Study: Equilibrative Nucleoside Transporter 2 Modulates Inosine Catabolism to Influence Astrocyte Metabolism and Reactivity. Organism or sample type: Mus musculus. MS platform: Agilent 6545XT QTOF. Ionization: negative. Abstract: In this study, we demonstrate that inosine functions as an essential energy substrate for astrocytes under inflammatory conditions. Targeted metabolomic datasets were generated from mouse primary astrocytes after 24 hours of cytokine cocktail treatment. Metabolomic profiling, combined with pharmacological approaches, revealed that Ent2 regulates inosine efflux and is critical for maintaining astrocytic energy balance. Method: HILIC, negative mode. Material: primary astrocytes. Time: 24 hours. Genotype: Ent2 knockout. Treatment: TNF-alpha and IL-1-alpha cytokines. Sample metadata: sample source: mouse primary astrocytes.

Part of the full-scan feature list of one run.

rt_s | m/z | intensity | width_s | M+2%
74 | 85.0 | 3.6e4 | 5 | -
74 | 200.9 | 4.5e2 | 5 | -
74 | 98.9 | 2.5e6 | 6 | 30
74 | 83.0 | 1.5e5 | 5 | -
74 | 67.0 | 6.8e3 | 6 | -
74 | 236.9 | 2.8e3 | 5 | -
74 | 103.0 | 2.4e3 | 6 | -
74 | 238.9 | 2.0e3 | 5 | -
74 | 217.0 | 4.0e2 | 3 | -
75 | 114.0 | 6.1e3 | 4 | -
75 | 69.0 | 2.4e3 | 5 | -
75 | 240.9 | 4.8e2 | 3 | -
75 | 249.0 | 2.1e3 | 43 | -
75 | 255.2 | 1.7e3 | 3 | -
76 | 62.0 | 4.6e3 | 4 | -
76 | 77.0 | 2.5e3 | 5 | -
76 | 141.0 | 1.6e3 | 5 | -
76 | 59.0 | 1.4e3 | 5 | -
76 | 95.0 | 7.7e2 | 5 | -
76 | 183.9 | 6.3e2 | 3 | -
76 | 102.0 | 5.1e2 | 5 | -
76 | 173.0 | 3.9e2 | 4 | -
76 | 229.0 | 1.5e3 | 3 | -
76 | 201.0 | 1.3e3 | 5 | -
76 | 342.0 | 1.2e3 | 2 | -
76 | 344.0 | 1.1e3 | 2 | -
76 | 283.3 | 6.6e2 | 4 | -
76 | 170.0 | 6.3e2 | 2 | -
76 | 204.9 | 5.2e2 | 4 | -
77 | 146.0 | 1.0e3 | 3 | -
77 | 500.3 | 5.9e3 | 2 | -
77 | 75.0 | 4.6e3 | 2 | -
77 | 524.3 | 1.0e3 | 2 | -
77 | 526.3 | 9.5e2 | 2 | -
77 | 528.3 | 7.6e2 | 2 | -
78 | 316.9 | 1.5e3 | 2 | -
78 | 134.0 | 1.3e3 | 2 | -
78 | 318.9 | 1.0e3 | 2 | -
84 | 87.0 | 4.4e2 | 8 | -
87 | 80.9 | 1.1e3 | 7 | -
87 | 78.9 | 1.1e3 | 7 | -
87 | 115.0 | 4.5e2 | 8 | -
88 | 229.0 | 5.1e2 | 4 | -
88 | 344.0 | 7.6e2 | 8 | -
89 | 80.0 | 6.9e2 | 8 | -
90 | 130.0 | 3.0e3 | 9 | -
90 | 208.0 | 4.8e2 | 8 | -
90 | 239.0 | 2.0e4 | 7 | 6
90 | 124.0 | 3.3e3 | 8 | -
90 | 148.0 | 4.2e2 | 7 | -
91 | 71.0 | 5.3e2 | 9 | -
97 | 269.0 | 5.1e2 | 10 | -
102 | 134.0 | 3.3e3 | 10 | -
102 | 141.0 | 1.1e3 | 16 | -
103 | 165.0 | 4.8e2 | 22 | -
104 | 217.0 | 3.9e2 | 10 | -
107 | 77.0 | 5.1e2 | 35 | -
108 | 121.0 | 1.7e3 | 24 | -
109 | 135.0 | 2.8e3 | 3 | -
109 | 112.1 | 6.0e2 | 8 | -
109 | 92.0 | 5.0e2 | 4 | -
111 | 198.0 | 3.4e3 | 4 | -
111 | 135.0 | 3.6e3 | 2 | -
111 | 92.9 | 2.2e3 | 3 | -
111 | 237.0 | 1.7e3 | 3 | -
111 | 94.9 | 1.2e3 | 3 | -
111 | 233.0 | 1.0e3 | 2 | -
111 | 146.0 | 6.6e2 | 3 | -
112 | 258.9 | 3.1e3 | 2 | -
112 | 166.0 | 2.4e3 | 2 | -
112 | 200.0 | 1.7e3 | 5 | -
112 | 189.0 | 9.7e2 | 2 | -
112 | 257.9 | 8.0e2 | 4 | -
112 | 88.0 | 6.5e2 | 3 | -
112 | 128.1 | 6.4e2 | 2 | -
112 | 130.9 | 4.6e2 | 2 | -
112 | 198.0 | 5.4e3 | 2 | -
113 | 199.0 | 1.5e3 | 3 | -
113 | 53.0 | 4.6e2 | 2 | -
113 | 181.0 | 4.2e2 | 6 | -
113 | 97.0 | 1.6e3 | 12 | -
124 | 199.0 | 7.6e2 | 4 | -
125 | 258.9 | 3.4e3 | 5 | 14
125 | 257.9 | 7.5e2 | 5 | -
125 | 203.0 | 6.2e2 | 3 | -
125 | 97.0 | 5.8e2 | 3 | -
125 | 232.9 | 5.6e2 | 5 | -
125 | 134.9 | 4.3e2 | 8 | -
126 | 130.9 | 6.8e2 | 2 | -
126 | 128.9 | 4.5e2 | 2 | -
126 | 83.0 | 1.2e4 | 9 | -
126 | 94.9 | 9.8e2 | 10 | -
126 | 67.0 | 6.2e2 | 37 | -
127 | 98.9 | 1.9e5 | 33 | -
127 | 100.9 | 4.4e4 | 34 | -
127 | 85.0 | 3.6e3 | 8 | -
127 | 92.9 | 1.7e3 | 11 | -
127 | 157.0 | 1.4e3 | 7 | -
127 | 118.0 | 7.3e2 | 5 | -
127 | 134.9 | 4.1e2 | 6 | -
128 | 175.1 | 5.9e2 | 6 | -
129 | 219.0 | 5.6e2 | 6 | -
133 | 267.1 | 7.6e2 | 15 | -
133 | 164.1 | 6.4e2 | 6 | -
133 | 187.0 | 4.0e2 | 2 | -
134 | 89.0 | 1.0e3 | 6 | -
134 | 146.0 | 1.0e3 | 6 | -
140 | 355.1 | 9.1e2 | 11 | -
140 | 260.1 | 5.3e3 | 5 | -
140 | 216.1 | 2.4e3 | 5 | -
140 | 159.1 | 1.7e3 | 5 | -
142 | 329.1 | 4.0e2 | 3 | -
143 | 218.1 | 2.2e3 | 5 | -
145 | 65.0 | 5.7e2 | 3 | -
145 | 141.0 | 5.1e2 | 6 | -
146 | 130.1 | 1.8e3 | 15 | -
147 | 72.0 | 1.2e3 | 5 | -
148 | 197.0 | 1.6e3 | 5 | -
148 | 117.0 | 1.1e3 | 5 | -
149 | 214.0 | 5.7e4 | 4 | 21
149 | 199.0 | 4.5e2 | 3 | -
149 | 451.0 | 4.5e2 | 3 | -
151 | 151.0 | 4.5e3 | 5 | -
151 | 328.0 | 3.3e3 | 3 | -
151 | 219.0 | 7.4e2 | 2 | -
151 | 148.0 | 5.3e2 | 3 | -
151 | 108.0 | 4.6e2 | 4 | -
152 | 212.0 | 2.0e3 | 3 | -
152 | 334.1 | 5.2e2 | 2 | -
153 | 126.0 | 9.1e2 | 2 | -
153 | 237.1 | 4.8e3 | 3 | -
153 | 82.0 | 9.7e2 | 3 | -
153 | 144.0 | 9.3e2 | 2 | -
154 | 128.0 | 1.2e4 | 3 | -
154 | 146.0 | 1.1e3 | 3 | -
154 | 74.0 | 6.2e2 | 4 | -
154 | 98.0 | 4.4e2 | 2 | -
155 | 84.0 | 4.7e2 | 3 | -
157 | 173.0 | 5.2e2 | 24 | -
160 | 121.0 | 4.6e3 | 24 | -
160 | 165.0 | 1.4e3 | 18 | -
161 | 249.0 | 1.8e3 | 9 | -
162 | 124.0 | 5.0e4 | 13 | -
163 | 187.1 | 4.8e2 | 6 | -
163 | 77.0 | 1.9e3 | 30 | -
165 | 249.0 | 1.5e3 | 72 | -
165 | 190.0 | 4.8e2 | 35 | -
167 | 146.0 | 1.3e3 | 17 | -
169 | 271.0 | 1.8e3 | 13 | -
172 | 352.1 | 3.1e3 | 2 | -
172 | 59.0 | 6.4e2 | 9 | -
176 | 180.1 | 6.6e2 | 7 | -
176 | 173.0 | 3.9e2 | 7 | -
178 | 116.1 | 6.9e2 | 11 | -
178 | 271.0 | 1.7e3 | 13 | -
180 | 237.1 | 1.1e3 | 4 | -
181 | 128.0 | 4.9e3 | 5 | -
182 | 499.1 | 4.4e2 | 2 | -
182 | 124.0 | 1.2e5 | 6 | 2
182 | 249.0 | 2.9e3 | 5 | -
183 | 80.0 | 4.9e4 | 5 | 3
184 | 84.0 | 4.5e2 | 4 | -
185 | 146.0 | 5.5e2 | 7 | -
187 | 173.0 | 4.3e2 | 9 | -
188 | 217.0 | 1.6e3 | 15 | -
189 | 181.1 | 8.9e2 | 7 | -
190 | 201.0 | 1.4e3 | 14 | -
191 | 187.1 | 8.1e2 | 4 | -
193 | 77.0 | 2.0e3 | 14 | -
194 | 154.9 | 6.6e2 | 9 | -
194 | 173.0 | 1.0e3 | 8 | -
194 | 67.0 | 3.9e2 | 10 | -
195 | 135.0 | 8.2e2 | 11 | -
196 | 114.1 | 1.6e3 | 13 | -
197 | 95.0 | 6.3e2 | 45 | -
197 | 119.0 | 3.8e3 | 2 | -
198 | 294.9 | 9.6e2 | 3 | -
198 | 141.0 | 2.5e3 | 5 | -
198 | 392.9 | 2.2e3 | 3 | -
198 | 159.0 | 5.4e2 | 3 | -
198 | 492.9 | 4.2e2 | 7 | -
198 | 644.8 | 4.0e2 | 2 | -
199 | 490.9 | 1.4e3 | 4 | -
199 | 115.0 | 1.2e3 | 5 | -
199 | 394.9 | 5.4e2 | 3 | -
199 | 506.9 | 3.4e3 | 6 | 28
199 | 312.9 | 5.2e2 | 8 | -
200 | 408.9 | 3.7e3 | 8 | 23
200 | 588.8 | 2.7e3 | 8 | -
200 | 310.9 | 2.6e3 | 6 | -
200 | 590.8 | 1.1e3 | 9 | -
200 | 785.8 | 4.9e2 | 15 | -
200 | 686.8 | 4.5e3 | 10 | -
200 | 688.8 | 1.9e3 | 9 | -
200 | 786.8 | 1.8e3 | 13 | 23
200 | 940.8 | 1.5e3 | 2 | -
200 | 984.7 | 5.5e2 | 19 | -
200 | 886.8 | 4.1e2 | 20 | -
201 | 604.9 | 2.1e3 | 9 | -
201 | 980.7 | 2.7e3 | 20 | -
